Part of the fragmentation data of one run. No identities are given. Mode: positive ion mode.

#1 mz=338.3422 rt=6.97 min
83.0874 72
97.0781 43
111.1179 57
114.0911 34
154.9741 53
156.1379 47
184.0757 51
219.1346 60
236.1366 47
293.1732 40
322.3540 64
329.1988 100

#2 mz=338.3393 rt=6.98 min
97.0990 52
99.0846 76
100.0792 87
109.0774 39
111.0803 63
111.1190 91
115.0964 63
121.0996 46
128.1071 44
144.0996 63
168.0835 39
172.0788 69
181.1646 39
184.0704 37
207.1996 57
220.1424 48
256.1370 30
297.3419 37
322.3192 37
329.1991 41
338.3362 100

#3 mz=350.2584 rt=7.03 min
81.0730 7
97.0656 7
98.1033 5
111.1194 5
112.0302 8
113.1382 4
125.1328 7
133.0829 4
149.0125 25
167.0224 9
168.0222 4
182.9677 5
184.0701 24
191.0543 4
211.1318 4
221.2303 5
231.1386 12
239.2305 5
240.1519 10
240.2420 11
244.9445 5
254.2571 5
263.2367 5
264.2669 20
264.2974 9
273.1784 4
295.1892 5
308.8993 6
313.2004 13
313.2699 15
327.1500 5
331.1177 4
331.2180 42
331.2851 5
346.1230 8
350.2564 100

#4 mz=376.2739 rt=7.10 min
93.0714 13
95.0891 12
100.9957 20
112.0262 15
116.0742 12
125.0985 15
166.9947 12
221.1577 8
239.0440 8
303.0488 16
321.2085 8
335.1651 12
338.2109 18
339.2589 10
340.2944 14
357.3086 9
358.2374 15
372.1783 9
376.2736 100

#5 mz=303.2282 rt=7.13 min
104.1035 6
135.1061 6
215.1567 5
257.1582 6
269.2233 4
284.2908 7
299.6891 4
303.2254 100

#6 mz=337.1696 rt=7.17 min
104.9652 94
114.9230 45
129.0712 81
145.0154 38
154.9603 36
157.0065 68
167.0329 85
170.8161 45
172.9574 36
172.9876 40
176.9831 36
176.9929 49
181.1478 36
189.0105 34
199.0434 38
203.0126 100
209.0349 43
226.0475 34
229.0200 43
234.1386 72
241.0512 53
254.8771 55
264.2668 36
273.1401 36
303.2184 60
314.7113 64
333.1550 57
335.1512 45
335.2159 40

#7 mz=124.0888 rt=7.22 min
83.0622 6
110.9991 4
116.9763 4
124.0865 100

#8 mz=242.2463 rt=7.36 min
80.0598 74
143.9854 59
184.8863 47
224.2486 100
227.0087 56
240.2273 47

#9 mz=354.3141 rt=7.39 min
85.1043 7
95.0185 10
99.0626 8
111.1142 8
117.0758 7
125.0031 7
131.0697 7
131.0907 13
132.0925 8
154.9879 6
184.0457 11
184.0704 100
185.0699 6
205.1378 10
208.2028 7
222.0294 8
248.9483 8
264.2630 59
265.2759 6
293.2840 6
303.2018 6
313.2863 17
326.9020 5
330.8640 9
331.3024 15
335.2456 6
337.1528 6
338.2943 5
338.3560 9
349.3125 13

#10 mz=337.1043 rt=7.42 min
82.9462 7
171.0583 6
184.0717 14
195.0450 6
198.1341 6
205.2020 6
209.1919 7
213.1771 5
214.2094 9
220.9130 5
268.9828 9
275.0153 5
297.2780 9
307.2442 4
313.2018 5
314.2100 6
316.9203 6
319.2863 8
335.1709 5
335.2219 8
337.1016 100

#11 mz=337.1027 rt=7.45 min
137.0929 2
145.1016 2
185.8932 2
195.0619 2
221.1115 5
294.2093 3
294.2327 4
303.2394 3
304.2219 3
313.2089 3
319.9703 2
321.8723 5
322.2041 2
331.2151 10
331.3720 4
335.2294 2
335.2656 4
337.1044 100

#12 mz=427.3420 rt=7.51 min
81.0709 9
85.0308 16
120.0800 13
141.0520 8
153.0945 9
161.1416 11
166.0876 23
167.1416 9
184.0412 8
212.1142 7
226.9427 6
242.8429 9
245.0892 7
274.1010 7
371.2321 9
378.8369 11
379.2281 5
381.2830 8
387.2110 7
408.3551 7
425.2146 9
425.7531 7
427.3376 100

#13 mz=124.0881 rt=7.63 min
83.0613 7
83.9974 5
97.0769 9
116.9718 5
124.0870 100

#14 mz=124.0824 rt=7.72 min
83.0634 7
84.0457 6
107.0602 14
116.9738 9
124.0859 100

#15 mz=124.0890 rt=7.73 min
83.0653 6
84.0571 5
107.0593 5
113.9569 3
115.9643 3
116.9708 4
124.0866 100

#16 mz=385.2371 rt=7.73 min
85.0312 8
128.1094 8
163.9644 8
175.0286 8
195.1775 9
216.1363 7
293.2931 6
325.3228 9
333.2174 6
338.3405 12
339.3407 8
342.1880 9
342.9859 7
367.3260 19
368.3218 5
383.2062 6
383.2780 14
385.2354 100

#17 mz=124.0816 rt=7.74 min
82.0661 50
116.9743 100

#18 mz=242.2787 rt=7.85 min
85.1037 8
86.1041 6
107.0497 5
115.9653 8
124.8761 6
149.0698 8
167.1472 12
176.0283 8
184.8852 28
242.2813 100

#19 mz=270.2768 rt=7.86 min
80.9485 4
97.1016 4
107.0877 7
189.1130 5
208.0205 5
226.0902 5
226.2549 5
230.1374 6
251.1914 5
270.2755 100

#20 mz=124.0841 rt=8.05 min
83.0625 5
84.0574 1
115.9637 5
116.9713 2
124.0868 100

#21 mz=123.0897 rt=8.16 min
107.0631 37
123.0919 100

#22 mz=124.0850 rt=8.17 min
98.3163 5
124.0866 100

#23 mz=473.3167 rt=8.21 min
80.9517 12
138.9068 4
140.9771 4
161.1303 7
162.9103 4
171.0830 4
190.0248 5
217.0153 4
249.0214 4
249.0642 42
251.0665 4
271.9883 4
303.1538 4
305.0474 7
305.1276 56
306.1258 7
316.8450 5
334.8363 4
349.2738 5
361.1907 100
362.1953 25
363.2007 6
371.2255 4
384.8112 5
409.3174 4
413.2202 4
417.1997 5
417.2497 37
418.2519 12
419.2698 5
420.2331 4
449.7283 5
458.8132 4
471.3329 12
471.3778 9
473.3221 63

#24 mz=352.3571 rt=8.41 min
80.9452 4
85.1020 3
100.0762 6
109.0996 8
123.1139 4
147.0020 7
148.9323 4
158.9659 3
160.9613 3
184.0712 15
194.1876 5
202.8995 4
266.2709 4
310.2181 4
352.3560 100

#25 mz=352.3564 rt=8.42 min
82.0626 6
90.9749 10
100.0923 8
124.9979 6
184.0718 33
184.8892 9
216.9185 5
226.9695 12
233.0763 6
239.2394 7
250.8234 6
264.2724 23
265.2772 5
266.2817 6
270.8443 4
279.2346 11
284.8048 6
293.0836 4
307.1808 7
331.2921 6
350.2547 7
352.3559 100

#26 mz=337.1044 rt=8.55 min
81.0700 6
88.0505 6
184.0721 5
184.8835 9
191.0179 6
262.8482 7
264.2634 5
335.2108 8
337.1045 100

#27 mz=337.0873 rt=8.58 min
80.9495 74
111.1162 74
125.1328 100
128.9505 89
135.0038 89
152.0078 67
173.1343 63
185.8819 59
278.2929 100
307.0794 59
326.0287 74
334.8954 70
335.1101 96
335.1820 89

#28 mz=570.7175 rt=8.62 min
80.9484 6
90.9791 7
117.0885 10
184.8872 11
186.1302 8
186.8853 9
190.8908 11
200.9460 8
226.9365 7
233.9183 5
237.1066 5
244.1578 7
252.8702 5
284.8039 6
287.1865 8
295.1545 7
300.2839 16
342.7654 5
342.7827 8
343.2168 6
353.7940 11
387.7706 6
393.8048 7
399.9942 5
404.9727 6
432.8735 7
448.7174 5
480.9792 6
482.7733 5
565.8121 8
566.7632 8
567.9745 6
568.3137 6
568.4725 9
568.5532 7
570.7210 100

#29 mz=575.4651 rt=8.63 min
90.9787 6
128.9519 5
158.9578 4
171.0151 3
184.8887 10
200.9601 5
226.9394 4
226.9551 3
233.1755 3
295.2252 13
313.2169 6
316.9957 4
321.2458 6
326.3840 4
331.2773 3
336.9377 4
346.7855 5
409.2020 3
426.7499 4
430.1801 4
431.3004 3
454.9824 4
483.7518 4
504.4646 3
504.6644 3
513.3677 5
532.7114 3
543.3578 3
548.2975 4
555.8212 4
572.3908 4
572.4839 3
572.5493 5
573.3782 8
573.4858 5
575.4614 100

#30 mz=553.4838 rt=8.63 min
81.0719 5
82.0796 5
83.0499 4
107.9648 9
117.0877 5
125.1327 7
129.0901 4
135.1239 5
147.1258 6
155.1050 7
157.1185 4
171.1296 4
177.0933 5
179.1637 4
181.1599 8
190.8950 5
211.1672 8
216.9150 5
233.1766 5
245.2285 9
246.2244 4
255.2349 6
256.2294 4
263.2296 14
264.2720 7
281.2482 15
298.3082 5
298.3516 8
352.7969 7
371.1700 5
439.6529 5
550.5230 5
550.5785 14
550.6251 100
551.3658 4
551.6316 69

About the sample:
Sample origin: Homo sapiens
Instrument: impact
Preparation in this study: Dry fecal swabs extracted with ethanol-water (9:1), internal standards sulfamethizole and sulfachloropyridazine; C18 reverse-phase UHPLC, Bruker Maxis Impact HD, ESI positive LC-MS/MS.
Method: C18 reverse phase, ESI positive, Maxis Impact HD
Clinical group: healthy
Extract: ethanol-water (9:1)
Time: day 12
Material: feces
Title: Malawi Legume Study
Tags: Stool, metabolomics
